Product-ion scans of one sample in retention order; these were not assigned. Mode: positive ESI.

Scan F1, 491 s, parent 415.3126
# m/z	rel. int.
114.9923	2
117.0420	3
119.0439	100
120.0587	9
127.0048	6
132.9925	6
133.8675	2
150.9351	2
246.9323	6
251.0429	2
258.9418	5
276.9554	6
279.0045	7
294.9313	24
295.9215	3
396.2600	2
396.9813	15
398.1067	4

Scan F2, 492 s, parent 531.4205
# m/z	rel. int.
230.9825	6
232.8032	6
242.9152	6
272.8794	18
274.9246	7
394.9367	6
406.9836	9
410.9147	14
414.9490	15
415.9857	8
466.8361	6
468.0423	6
474.9593	6
484.8992	15
495.0168	17
512.9911	100
513.9813	33
515.1476	6

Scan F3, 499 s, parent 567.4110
# m/z	rel. int.
256.9514	1
276.9426	1
513.0394	4
513.9628	3
529.0945	1
530.0377	2
531.0066	81
531.9840	35
547.0718	5
548.1232	1
549.0162	100
549.5499	1
549.9852	26

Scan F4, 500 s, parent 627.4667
# m/z	rel. int.
185.0262	8
209.1447	10
271.9534	12
272.9482	12
289.9938	30
310.1312	8
338.0767	28
356.0681	8
425.1030	6
498.1705	7
522.1885	19
523.1940	5
582.2338	26
583.1763	8
599.2958	11
609.2750	20
610.2123	100
611.1841	24

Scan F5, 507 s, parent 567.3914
# m/z	rel. int.
256.9898	2
272.9011	2
440.9059	3
441.8612	1
512.9650	6
513.9650	2
522.9077	1
531.0176	45
531.9730	13
547.0758	7
548.0566	2
549.0289	100
550.0387	30
550.6911	1

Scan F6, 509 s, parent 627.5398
# m/z	rel. int.
184.9851	7
209.1049	6
226.1296	4
271.9909	7
272.9562	10
289.9341	9
310.0604	6
338.0577	19
339.0753	5
356.1671	5
425.0504	7
481.1133	7
522.1585	14
582.1987	26
583.2477	13
609.2856	13
610.2302	100
611.1925	26

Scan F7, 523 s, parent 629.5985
# m/z	rel. int.
256.9520	7
274.0080	20
274.9644	31
275.9487	7
291.9288	40
338.0457	15
356.0026	11
425.0383	11
496.1618	12
524.1919	18
525.3102	7
542.1805	7
585.3268	6
601.2490	14
602.2319	9
611.2567	100
612.2287	67
613.1802	18

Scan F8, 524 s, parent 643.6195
# m/z	rel. int.
226.1392	4
268.0645	2
268.9689	2
287.9459	18
288.9619	3
305.9779	12
338.0227	5
425.0854	4
482.1359	6
494.1890	6
495.2161	2
538.1615	2
598.2523	2
599.2732	32
600.2755	9
615.2773	3
625.2397	100
626.2089	30

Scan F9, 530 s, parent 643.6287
# m/z	rel. int.
226.0948	2
267.9771	2
268.9374	2
269.9610	2
287.9694	12
305.9563	13
338.0706	6
425.0650	6
464.1706	2
482.0948	4
494.2030	6
538.1218	3
598.2094	3
599.2665	34
600.2531	10
615.3022	5
625.2358	100
626.2246	39

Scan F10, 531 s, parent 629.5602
# m/z	rel. int.
273.9679	20
274.9891	35
291.9811	29
310.0443	10
338.1087	31
356.0665	13
425.0346	16
483.1660	14
484.1420	19
496.1907	15
524.1002	20
542.1771	14
582.1733	18
601.2533	10
610.2296	79
611.2606	100
612.2308	75
613.2741	21

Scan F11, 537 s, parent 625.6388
# m/z	rel. int.
207.0532	7
210.9987	7
227.0362	26
230.9711	9
243.0336	8
249.1018	7
250.9749	7
267.0565	29
269.1747	6
277.0530	6
294.9621	23
311.9597	6
313.0650	100
314.0245	11
489.2063	17
510.1156	5
579.3831	5
607.2935	17

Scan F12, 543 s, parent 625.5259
# m/z	rel. int.
187.0327	9
211.0483	12
227.0153	10
267.1100	22
277.0709	7
293.0196	8
295.0281	31
313.0693	100
314.0172	20
423.0045	13
477.1201	11
535.1318	12
551.0656	10
579.3032	20
605.2771	8
607.3278	40
608.1974	10
623.2582	26

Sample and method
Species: Fungi
Mass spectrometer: amaZon X
Preparation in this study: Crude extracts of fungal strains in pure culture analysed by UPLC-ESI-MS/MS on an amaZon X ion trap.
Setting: root endosphere isolate
Method: UPLC-ESI-MS/MS, amaZon X
Material: crude extract of pure fungal culture
Dataset: Metabolomics-based chemotaxonomy of root endophytic fungi - UPLC-ESI-MS/MS dataset
Accession: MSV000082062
